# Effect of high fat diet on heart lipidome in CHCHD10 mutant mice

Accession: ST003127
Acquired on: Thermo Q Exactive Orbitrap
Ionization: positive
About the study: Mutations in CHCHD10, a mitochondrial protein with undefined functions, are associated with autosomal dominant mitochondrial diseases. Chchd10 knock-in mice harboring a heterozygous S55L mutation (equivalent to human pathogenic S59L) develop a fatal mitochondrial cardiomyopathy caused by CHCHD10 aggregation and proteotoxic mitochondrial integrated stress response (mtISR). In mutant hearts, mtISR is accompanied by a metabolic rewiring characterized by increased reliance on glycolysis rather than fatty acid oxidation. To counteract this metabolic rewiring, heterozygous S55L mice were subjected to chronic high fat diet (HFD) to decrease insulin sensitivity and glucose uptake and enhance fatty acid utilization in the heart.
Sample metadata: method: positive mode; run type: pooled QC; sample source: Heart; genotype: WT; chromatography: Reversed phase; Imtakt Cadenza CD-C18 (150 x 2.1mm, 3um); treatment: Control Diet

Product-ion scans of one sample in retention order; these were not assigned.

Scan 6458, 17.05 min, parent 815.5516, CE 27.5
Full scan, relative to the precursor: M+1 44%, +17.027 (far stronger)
86.0963 5
184.0730 100

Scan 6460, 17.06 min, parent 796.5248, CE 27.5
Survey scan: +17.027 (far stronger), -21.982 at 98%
86.0963 9
162.9554 14
184.0730 100

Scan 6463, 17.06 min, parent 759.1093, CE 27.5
86.0963 5
184.0729 100
185.0764 5

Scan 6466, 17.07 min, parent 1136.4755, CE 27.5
197.9474 91
223.7792 82
269.1425 100
391.1159 93
729.7639 91

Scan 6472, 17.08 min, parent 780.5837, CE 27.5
86.0962 34
146.9814 100
184.0729 38
575.5017 22
597.4839 50
721.4766 9

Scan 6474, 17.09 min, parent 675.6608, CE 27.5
56.9299 22
91.0270 23
184.0732 100
289.1630 25
416.0342 30
482.5329 39
498.3092 32
505.6180 31

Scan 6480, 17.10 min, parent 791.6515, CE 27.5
86.0962 5
184.0730 100
185.0765 13
650.5203 5

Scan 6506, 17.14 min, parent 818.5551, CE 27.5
86.0963 5
184.0730 100
185.0765 19
186.0773 6

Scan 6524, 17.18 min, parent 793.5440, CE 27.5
86.0963 6
184.0730 100
185.0765 28
186.0774 15
652.5280 5

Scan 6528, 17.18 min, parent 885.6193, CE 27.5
184.0730 100
185.0767 6
283.0182 31

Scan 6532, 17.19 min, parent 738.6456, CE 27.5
184.0730 100

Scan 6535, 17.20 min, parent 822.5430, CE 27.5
86.0963 5
184.0729 100
185.0764 19
186.0773 6

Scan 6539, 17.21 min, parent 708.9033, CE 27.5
86.0962 6
184.0729 100
185.0766 40
186.0773 30

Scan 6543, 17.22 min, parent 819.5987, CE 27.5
86.0962 5
184.0729 100
185.0764 5

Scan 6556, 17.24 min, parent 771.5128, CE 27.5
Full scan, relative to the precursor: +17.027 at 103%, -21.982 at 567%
184.0730 52
185.0766 6
195.0026 100
577.5184 10

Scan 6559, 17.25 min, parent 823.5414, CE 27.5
86.0963 7
162.9554 5
184.0730 100
185.0765 23
186.0774 12

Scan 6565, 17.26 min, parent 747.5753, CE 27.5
184.0730 100
185.0767 10

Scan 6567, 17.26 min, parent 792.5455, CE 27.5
184.0729 100

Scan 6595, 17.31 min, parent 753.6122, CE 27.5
184.0730 100

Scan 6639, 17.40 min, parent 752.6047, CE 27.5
184.0730 100

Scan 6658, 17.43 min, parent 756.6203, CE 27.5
86.0963 4
184.0731 100
185.0766 27
186.0774 21

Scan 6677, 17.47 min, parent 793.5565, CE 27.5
86.0963 4
184.0730 100
185.0765 10

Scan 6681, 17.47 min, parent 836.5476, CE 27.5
86.0963 5
184.0729 100
185.0765 20
186.0772 6

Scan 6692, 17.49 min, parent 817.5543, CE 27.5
86.0963 4
184.0730 100
185.0765 4

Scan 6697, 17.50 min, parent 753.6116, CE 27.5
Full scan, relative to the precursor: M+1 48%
184.0730 100

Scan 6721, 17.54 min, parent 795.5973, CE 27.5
86.0963 4
184.0730 100
185.0765 12
186.0774 8

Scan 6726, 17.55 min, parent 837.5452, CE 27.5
86.0963 6
184.0730 100
185.0765 28
186.0773 15

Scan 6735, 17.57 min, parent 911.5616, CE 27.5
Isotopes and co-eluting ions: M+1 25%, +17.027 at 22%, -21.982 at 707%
184.0731 42
283.0182 100
629.5492 11
651.5307 5

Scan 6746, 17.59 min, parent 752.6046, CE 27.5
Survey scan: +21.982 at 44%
184.0730 100

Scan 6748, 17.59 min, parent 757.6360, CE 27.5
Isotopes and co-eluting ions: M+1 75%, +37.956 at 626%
184.0729 100

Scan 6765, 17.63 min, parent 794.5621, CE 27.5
86.0963 4
184.0730 100
185.0766 22
186.0774 7

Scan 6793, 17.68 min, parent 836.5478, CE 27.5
86.0963 4
184.0730 100
185.0765 16
186.0774 5

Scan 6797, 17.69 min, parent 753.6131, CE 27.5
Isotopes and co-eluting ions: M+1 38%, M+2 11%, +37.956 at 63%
184.0731 100

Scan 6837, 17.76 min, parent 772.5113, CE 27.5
184.0731 100

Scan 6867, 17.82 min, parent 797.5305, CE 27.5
184.0730 100
185.0765 13

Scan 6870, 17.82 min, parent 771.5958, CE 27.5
120.9659 5
164.0080 5
184.0730 100
185.0765 16
186.0774 11

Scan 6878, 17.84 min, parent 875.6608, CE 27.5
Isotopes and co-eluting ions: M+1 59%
102.1276 100
385.2726 21
390.2764 6

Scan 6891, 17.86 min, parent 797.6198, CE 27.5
184.0730 100
185.0765 18
186.0774 7

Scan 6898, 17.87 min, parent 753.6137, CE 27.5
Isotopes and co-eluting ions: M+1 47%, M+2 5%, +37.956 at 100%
184.0730 100

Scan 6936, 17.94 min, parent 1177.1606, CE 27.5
233.0118 86
347.4055 98
542.3323 100
1113.7822 94

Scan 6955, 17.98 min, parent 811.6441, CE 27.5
184.0730 100
185.0764 12

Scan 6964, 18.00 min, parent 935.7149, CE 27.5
184.0730 100

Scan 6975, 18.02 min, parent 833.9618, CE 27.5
184.0730 100

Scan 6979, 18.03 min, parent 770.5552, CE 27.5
86.0964 4
184.0731 100
185.0766 21
186.0774 8
629.5410 5

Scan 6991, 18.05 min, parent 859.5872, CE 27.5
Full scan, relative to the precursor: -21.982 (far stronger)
86.0963 6
184.0730 100

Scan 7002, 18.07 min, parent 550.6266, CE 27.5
61.1771 1
61.1806 4
298.3457 1
550.6274 100

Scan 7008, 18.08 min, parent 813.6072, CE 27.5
86.0963 4
184.0730 100
185.0765 30
186.0774 21
629.5505 4

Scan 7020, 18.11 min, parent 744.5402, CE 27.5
184.0729 100

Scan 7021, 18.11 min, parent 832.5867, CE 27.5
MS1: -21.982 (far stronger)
86.0963 9
146.9815 10
184.0730 100
649.5154 8

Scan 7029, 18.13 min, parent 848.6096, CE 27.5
184.0730 100

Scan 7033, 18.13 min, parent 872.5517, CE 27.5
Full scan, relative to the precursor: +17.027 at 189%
86.0963 63
162.9553 100
184.0728 8
813.4816 10

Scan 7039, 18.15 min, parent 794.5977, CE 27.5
81.0698 4
86.0963 5
95.0854 4
184.0730 100
185.0766 16
186.0773 4
653.5400 14

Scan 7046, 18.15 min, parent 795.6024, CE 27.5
86.0963 5
184.0730 100
185.0765 20
186.0772 9
654.5427 8

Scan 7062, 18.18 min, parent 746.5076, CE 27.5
184.0730 100
185.0765 20
186.0773 6

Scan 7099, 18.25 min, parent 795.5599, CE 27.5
86.0963 5
184.0730 100
185.0766 19
186.0774 9
654.5442 5

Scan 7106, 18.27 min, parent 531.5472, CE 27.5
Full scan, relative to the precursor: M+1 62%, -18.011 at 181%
259.3118 11
271.3117 100
289.3222 14

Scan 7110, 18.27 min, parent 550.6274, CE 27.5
57.0701 1
61.1771 2
61.1807 4
91.8109 1
550.6277 100

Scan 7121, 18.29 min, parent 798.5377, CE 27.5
86.0963 5
184.0730 100

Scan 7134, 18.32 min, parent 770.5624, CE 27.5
184.0730 100
264.2680 5

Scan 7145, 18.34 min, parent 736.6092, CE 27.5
184.0730 100
185.0765 25
186.0774 11

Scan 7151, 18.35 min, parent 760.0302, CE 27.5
184.0730 100

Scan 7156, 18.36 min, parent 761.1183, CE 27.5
86.0963 4
184.0730 100

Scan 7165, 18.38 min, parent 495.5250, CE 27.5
271.3117 100
